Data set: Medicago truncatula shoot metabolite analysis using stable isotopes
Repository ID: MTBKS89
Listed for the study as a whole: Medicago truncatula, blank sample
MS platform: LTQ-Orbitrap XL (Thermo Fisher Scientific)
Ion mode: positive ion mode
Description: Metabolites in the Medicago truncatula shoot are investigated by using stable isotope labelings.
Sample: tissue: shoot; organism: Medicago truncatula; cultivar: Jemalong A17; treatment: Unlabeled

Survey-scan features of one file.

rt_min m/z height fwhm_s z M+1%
7.28 303.167 3.1e5 4 - -
7.28 361.054 3.0e5 7 - -
7.28 517.188 2.7e5 6 - -
7.28 177.040 2.7e5 4 - -
7.28 152.057 2.5e5 6 - -
7.28 197.048 2.3e5 7 - -
7.28 208.064 2.3e5 4 - -
7.28 148.072 2.2e5 6 - -
7.28 107.070 2.1e5 8 - -
7.28 120.066 1.9e5 11 - -
7.28 130.050 1.8e5 15 - -
7.28 339.092 1.8e5 6 - -
7.28 238.092 1.7e5 12 - -
7.28 415.156 1.7e5 6 - -
7.28 219.098 1.6e5 7 - -
7.28 455.151 1.6e5 7 - -
7.28 175.060 1.6e5 7 - -
7.28 151.097 1.5e5 7 - -
7.28 374.166 1.4e5 8 - -
7.28 667.170 1.4e5 7 - -
7.28 314.145 1.1e5 7 - -
7.28 128.071 1.1e5 13 - -
7.28 165.076 1.1e5 10 - -
7.28 683.144 1.1e5 7 - -
7.28 248.077 1.0e5 6 - -
7.28 206.048 1.0e5 7 - -
7.31 174.076 5.7e5 6 - -
7.31 286.150 5.0e5 13 1 15
7.31 112.087 3.5e5 7 - -
7.31 345.080 3.5e5 7 - -
7.31 279.157 2.8e5 7 - -
7.31 328.161 2.7e5 8 - -
7.31 271.177 2.0e5 4 - -
7.31 173.092 1.5e5 4 - -
7.31 321.059 1.3e5 6 - -
7.31 128.082 1.1e5 6 - -
7.31 400.182 9.7e4 7 - -
7.33 195.088 5.7e5 44 - -
7.33 147.096 4.8e5 6 1 17
7.33 440.177 2.4e5 7 - -
7.33 291.105 2.2e5 12 - -
7.33 473.082 1.8e5 7 - -
7.33 211.097 1.7e5 521 - -
7.33 307.080 1.7e5 9 - -
7.33 233.113 1.6e5 6 - -
7.33 219.134 1.6e5 6 - -
7.33 162.018 1.5e5 6 - -
7.33 282.120 1.3e5 6 - -
7.33 342.140 1.2e5 15 - -
7.33 343.198 1.2e5 14 - -
7.33 337.994 1.0e5 6 - -
7.33 182.081 9.8e4 7 - -
7.35 353.156 3.8e5 9 - -
7.35 344.134 2.8e5 6 - -
7.35 180.069 2.2e5 10 - -
7.35 386.202 2.1e5 7 1 13
7.35 323.029 1.9e5 14 - -
7.35 430.192 1.7e5 9 - -
7.35 307.083 1.6e5 17 - -
7.35 613.160 1.1e5 19 - -
7.35 240.072 1.0e5 17 - -
7.35 457.051 9.6e4 9 - -
7.38 416.213 2.2e5 10 1 18
7.38 460.203 1.9e5 9 - -
7.38 218.981 1.1e5 19 - -
7.40 346.125 1.0e5 23 - -
7.43 152.071 1.1e5 8 - -
7.46 283.140 1.2e5 12 - -
7.51 199.044 1.0e5 35 - -
7.54 208.191 1.4e5 283 - -
7.57 102.055 5.8e5 9 - -
7.57 332.134 3.5e5 21 1 18
7.57 155.043 1.3e5 44 - -
7.65 282.155 1.8e5 33 - -
7.68 235.181 1.6e5 1062 1 16
7.71 237.097 1.1e5 44 1 11
7.71 330.073 9.7e4 28 1 15
8.03 287.197 4.5e5 30 1 15
8.15 195.088 6.1e5 28 - -
8.33 217.068 1.4e5 33 1 11
8.33 218.981 1.3e5 29 - -
8.33 242.124 1.1e5 29 1 9
8.33 306.998 1.0e5 20 - -
8.36 315.228 4.3e5 7 1 16
8.36 301.212 3.6e5 11 1 13
8.36 254.124 2.7e5 9 - -
8.36 259.079 1.6e5 9 - -
8.36 192.050 1.3e5 24 - -
8.38 154.061 1.1e5 11 - -
8.51 102.055 4.1e5 10 - -
8.61 340.124 3.0e5 42 1 15
8.67 217.130 1.4e5 27 1 8
8.74 195.088 6.5e5 27 - -
8.74 314.145 1.0e5 20 1 14
8.77 171.149 4.6e5 99 - -
8.77 102.055 4.0e5 12 - -
8.77 125.986 3.0e5 88 - -
8.84 150.058 2.1e5 16 - -
8.94 195.088 6.9e5 16 - -
8.97 102.055 4.9e5 24 - -
8.97 167.013 1.1e5 119 - -
9.11 150.058 3.4e5 34 - -
9.21 437.346 1.2e5 124 1 15
9.36 436.343 4.1e5 126 - -
9.36 146.093 2.0e5 20 1 6
9.61 136.062 4.9e5 11 1 6
9.61 286.150 1.1e5 8 - -
9.64 102.055 3.2e5 13 - -
9.64 283.114 1.6e5 84 1 9
9.68 308.091 2.0e5 13 1 13
9.68 238.075 1.1e5 20 - -
9.68 254.124 1.1e5 20 1 12
9.72 282.155 1.5e5 22 1 12
9.83 222.061 1.1e5 36 - -
9.87 102.055 3.3e5 33 - -
9.87 416.374 1.1e5 126 - -
9.90 210.061 3.1e5 20 - -
10.02 186.956 1.0e5 126 - -
10.20 256.155 1.0e5 110 - -
10.31 130.965 1.6e5 100 - -
10.31 153.128 1.3e5 261 1 13
10.35 130.098 2.7e5 11 - -
10.38 146.092 1.1e5 15 - -
10.38 148.976 9.9e4 98 - -
10.42 112.087 1.3e5 16 - -
10.42 256.082 1.3e5 9 - -
10.42 102.970 1.3e5 49 - -
10.42 179.070 1.1e5 268 - -
10.45 150.058 3.0e5 7 1 20
10.45 136.061 1.6e5 7 - -
10.45 244.093 1.2e5 7 - -
10.45 329.324 9.6e4 53 1 23
10.48 150.078 6.7e5 7 - -
10.48 217.130 5.7e5 5 - -
10.48 356.119 4.4e5 5 - -
10.48 330.140 4.1e5 7 1 15
10.48 102.055 3.3e5 64 - -
10.48 302.135 2.9e5 5 - -
10.48 287.208 2.7e5 7 - -
10.48 291.130 2.6e5 5 - -
10.48 338.102 2.2e5 7 - -
10.48 624.236 2.2e5 5 - -
10.48 403.135 1.8e5 5 - -
10.48 188.092 1.7e5 7 - -
10.48 335.095 1.7e5 9 - -
10.48 339.093 1.4e5 5 - -
10.48 284.098 1.3e5 7 - -
10.48 295.103 1.3e5 9 - -
10.48 249.072 1.2e5 5 - -
10.48 206.103 1.0e5 7 - -
10.50 152.057 6.5e5 7 - -
10.50 269.123 6.4e5 7 - -
10.50 237.097 6.1e5 7 1 11
10.50 259.079 5.8e5 7 1 9
10.50 133.032 4.2e5 7 - -
10.50 291.105 3.8e5 7 1 11
10.50 137.065 2.5e5 7 - -
10.50 135.065 2.3e5 9 - -
10.50 330.073 2.1e5 7 - -
10.50 107.070 1.8e5 7 - -
10.50 104.053 1.6e5 7 - -
10.50 224.095 1.5e5 7 - -
10.50 175.108 1.5e5 11 - -
10.50 371.114 1.3e5 5 - -
10.50 219.087 1.2e5 5 - -
10.50 332.109 1.2e5 7 1 37
10.50 238.092 1.1e5 10 - -
10.50 131.070 1.1e5 9 - -
10.53 193.034 4.1e5 23 - -
10.53 154.061 2.7e5 7 - -
10.53 175.024 1.5e5 25 - -
10.53 344.134 1.2e5 7 - -
10.53 211.064 1.1e5 23 1 22
10.56 282.155 4.8e5 11 1 10
10.56 256.139 3.1e5 35 1 10
10.56 423.009 1.0e5 12 - -
10.59 238.075 3.5e5 12 1 8
10.59 239.113 2.4e5 39 - -
10.59 256.130 1.1e5 23 1 13
10.65 316.161 6.6e5 11 1 13
10.65 321.116 3.6e5 9 1 11
10.65 299.134 2.6e5 9 1 11
10.65 124.039 2.2e5 11 1 6
10.65 137.081 1.2e5 9 - -
10.65 344.192 1.1e5 9 - -
10.68 503.209 2.2e5 11 1 15
10.71 207.134 3.8e5 25 1 9
10.71 284.124 1.3e5 20 1 16
10.74 205.085 2.1e5 20 - -
10.77 227.064 6.1e5 21 1 10
10.77 409.157 1.3e5 14 1 16
10.77 289.035 1.1e5 18 - -
10.80 171.149 4.1e5 55 - -
10.86 195.088 6.1e5 9 - -
10.89 263.088 5.2e5 31 1 9
10.92 284.171 1.9e5 38 1 13
10.92 353.156 1.0e5 16 1 19
10.94 193.034 5.0e5 9 1 7
10.94 314.181 2.0e5 27 1 14
10.94 145.513 1.6e5 18 - -
10.97 175.024 2.2e5 14 1 6
10.97 423.009 2.1e5 14 1 14
10.97 276.987 1.9e5 20 1 9
10.97 230.990 1.9e5 14 1 7
10.97 407.044 1.7e5 11 1 14
10.97 212.008 1.5e5 14 2 15
10.97 272.008 1.1e5 20 1 7
10.97 157.021 9.9e4 14 2 16
10.97 238.092 9.6e4 14 - -
11.00 236.999 1.3e5 20 - -
11.03 664.117 1.1e5 24 1 21
11.13 130.050 1.8e5 10 - -
11.20 195.088 6.0e5 18 - -
11.20 222.061 2.0e5 18 - -
11.23 283.114 3.5e5 18 1 9
11.23 266.087 1.2e5 18 1 10
11.23 288.069 1.2e5 18 1 11
11.30 171.992 1.2e5 257 - -
11.39 436.343 4.1e5 357 - -
11.39 184.058 1.4e5 19 1 7
11.42 125.986 3.2e5 111 - -
11.49 391.285 4.4e5 715 - -
11.72 145.050 2.7e5 22 - -
11.82 439.179 3.3e5 21 1 17
11.85 312.129 3.1e5 11 1 11
11.85 144.542 2.6e5 39 - -
11.85 501.150 2.0e5 17 1 20
11.85 158.118 1.6e5 9 - -
11.85 332.123 1.6e5 15 2 30
11.88 284.171 4.5e5 11 1 12
11.88 145.050 3.5e5 25 - -
11.88 113.133 1.4e5 468 - -
11.88 277.069 1.2e5 12 - -
11.91 256.129 4.0e5 9 1 13
11.91 205.078 1.9e5 16 - -
11.91 443.188 1.9e5 9 1 19
11.91 499.178 1.4e5 7 1 20
11.91 282.120 1.3e5 9 - -
11.91 451.124 9.6e4 12 1 17
11.94 409.157 3.5e5 8 1 14
11.94 346.125 2.2e5 9 1 30
11.94 206.079 1.5e5 10 - -
11.94 159.077 1.5e5 10 - -
11.94 243.038 1.2e5 10 - -
11.97 205.087 2.2e5 8 1 15
11.97 314.145 1.6e5 12 1 13
11.97 501.193 1.3e5 8 - -
11.97 188.056 1.0e5 10 - -
11.97 319.100 9.7e4 10 - -
11.99 422.098 9.7e4 16 1 17
12.02 338.145 1.6e5 14 1 19
12.02 259.093 1.4e5 8 - -
12.08 217.130 2.9e5 11 1 9
12.14 130.050 6.7e5 9 - -
12.14 170.081 1.1e5 9 - -
12.23 293.055 4.6e5 27 - -
12.26 202.181 1.3e5 9 - -
12.26 308.019 1.3e5 15 - -
12.29 540.219 6.4e5 7 2 49
12.29 501.150 6.1e5 11 1 20
12.29 254.160 6.0e5 11 1 12
12.29 470.109 3.9e5 7 1 15
12.29 441.156 2.8e5 9 1 16
12.29 247.058 2.7e5 9 - -
12.29 461.162 2.5e5 7 1 22
12.29 518.140 2.4e5 11 1 15
12.29 444.157 2.4e5 7 2 40
12.29 371.155 1.9e5 7 - -
12.29 340.109 1.7e5 7 2 22
12.29 127.039 1.7e5 17 - -
12.29 434.224 1.5e5 7 - -
12.29 417.197 1.4e5 7 - -
12.29 249.109 1.4e5 11 - -
12.29 428.182 1.1e5 7 - -
12.29 324.135 1.1e5 7 - -
12.32 326.145 5.4e5 7 1 15
12.32 153.547 4.5e5 17 - -
12.32 331.100 2.5e5 7 1 15
12.32 169.036 1.4e5 7 - -
12.35 613.160 5.9e5 8 1 21
12.35 308.082 2.1e5 8 - -
12.39 291.105 6.9e5 10 1 11
12.39 194.085 1.3e5 10 - -
12.42 195.088 6.2e5 11 - -
12.42 286.150 5.0e5 8 - -
12.42 269.123 1.9e5 10 - -
12.45 219.134 2.1e5 10 - -
12.45 303.105 1.1e5 12 - -
12.48 133.061 6.5e5 8 - -
12.48 229.155 5.8e5 45 1 12
12.48 449.225 1.4e5 10 - -
12.48 298.150 1.3e5 12 1 11
12.51 132.102 2.6e5 6 - -
12.51 344.089 2.5e5 9 - -
12.51 283.139 2.2e5 26 1 10
12.51 300.166 1.6e5 21 1 13
12.51 305.121 1.6e5 34 - -
12.51 260.197 1.3e5 9 - -
12.54 173.140 2.5e5 7 - -
12.54 249.108 2.0e5 9 - -
12.54 416.140 1.2e5 9 - -
12.57 142.566 9.6e4 5 - -
12.60 290.135 1.8e5 7 - -
12.60 189.124 1.2e5 9 - -
12.63 176.056 1.9e5 11 - -
12.63 175.087 1.8e5 9 1 11
12.67 166.073 3.8e5 10 - -
12.67 208.064 2.0e5 10 - -
12.67 782.257 1.6e5 36 1 27
12.70 317.085 3.9e5 10 1 13
12.70 388.182 3.8e5 10 1 14
12.70 426.198 3.1e5 10 1 21
12.70 295.103 2.3e5 10 - -
12.70 113.035 2.2e5 10 - -
12.70 247.129 1.7e5 10 - -
12.70 784.273 1.6e5 8 1 34
12.70 354.176 1.4e5 10 - -
12.70 340.161 1.4e5 10 1 16
12.70 367.172 1.3e5 10 - -
12.70 767.246 1.2e5 8 - -
12.70 233.150 1.1e5 8 - -
12.70 393.137 1.1e5 10 - -
12.73 245.077 2.7e5 10 1 10
12.73 190.071 2.4e5 12 1 9
12.73 266.096 1.3e5 8 - -
12.73 431.214 1.2e5 8 - -
12.77 269.161 2.2e5 9 - -
12.77 132.105 1.2e5 11 - -
12.77 132.098 1.2e5 12 - -
12.77 342.140 1.1e5 9 - -
12.77 132.107 1.0e5 10 - -
12.77 284.134 1.0e5 15 - -
12.77 319.150 9.9e4 9 - -
12.80 180.063 2.2e5 9 - -
12.80 140.071 1.3e5 17 - -
12.80 249.054 1.3e5 15 - -
12.80 203.139 9.7e4 9 - -
12.83 193.132 2.7e5 7 - -
12.83 296.171 2.3e5 17 1 12
12.83 268.139 1.7e5 19 - -
12.83 273.095 1.3e5 11 - -
12.83 227.139 1.3e5 16 1 11
12.86 346.055 1.9e5 9 - -
12.86 333.065 1.7e5 9 2 23
12.86 332.134 1.4e5 9 - -
12.88 315.089 3.6e5 9 2 26
12.88 260.161 1.6e5 7 - -
12.88 649.158 1.2e5 9 1 22
12.91 320.134 2.8e5 9 1 14
12.91 342.116 1.5e5 7 1 13
12.94 388.136 3.5e5 9 1 12
12.94 260.124 2.5e5 20 - -
12.94 210.038 2.1e5 11 - -
12.94 247.129 1.7e5 9 1 13
12.94 205.082 1.3e5 12 - -
12.94 170.045 1.3e5 12 - -
12.97 361.140 1.2e5 7 - -
12.97 236.095 9.9e4 12 - -
13.01 133.061 6.6e5 39 - -
13.01 165.055 3.3e5 12 1 9
13.01 233.150 2.3e5 7 1 9
13.01 284.171 1.5e5 12 1 12
13.01 239.113 1.1e5 14 - -
13.01 136.076 1.0e5 9 - -
13.04 133.105 4.8e5 7 - -
13.04 532.188 2.9e5 16 1 19
13.04 492.172 2.5e5 9 - -
13.04 262.038 1.9e5 11 - -
13.04 301.103 1.3e5 9 1 12
13.04 288.203 9.9e4 7 - -
13.06 275.076 4.6e5 16 1 12
13.06 297.058 1.1e5 16 - -
13.09 349.054 1.6e5 18 - -
13.12 215.067 5.7e5 20 1 8
13.12 346.161 3.3e5 7 1 13
13.12 232.093 1.8e5 20 - -
13.12 237.048 1.3e5 20 - -
13.12 392.288 1.2e5 689 - -
13.15 132.099 1.5e5 10 - -
13.15 414.234 9.8e4 11 - -
13.15 767.247 9.8e4 12 - -
13.18 121.065 5.6e5 7 1 10
13.18 176.092 4.2e5 12 1 6
13.18 171.149 3.9e5 123 - -
13.18 221.150 1.4e5 12 - -
13.18 704.226 1.1e5 20 1 29
13.18 305.121 1.1e5 12 - -
13.21 293.087 6.9e5 16 1 12
13.21 356.156 4.1e5 16 1 13
13.21 664.230 3.6e5 35 1 26
13.21 300.166 1.8e5 12 1 13
13.21 638.215 1.7e5 7 - -
13.21 349.045 1.7e5 18 1 11
13.21 175.026 1.5e5 18 2 11
13.21 448.182 1.4e5 7 - -
13.21 283.139 1.3e5 12 - -
13.21 643.170 1.0e5 7 - -
13.24 303.138 1.3e5 16 1 12
13.24 166.073 9.8e4 9 - -
13.30 342.140 9.8e4 13 - -
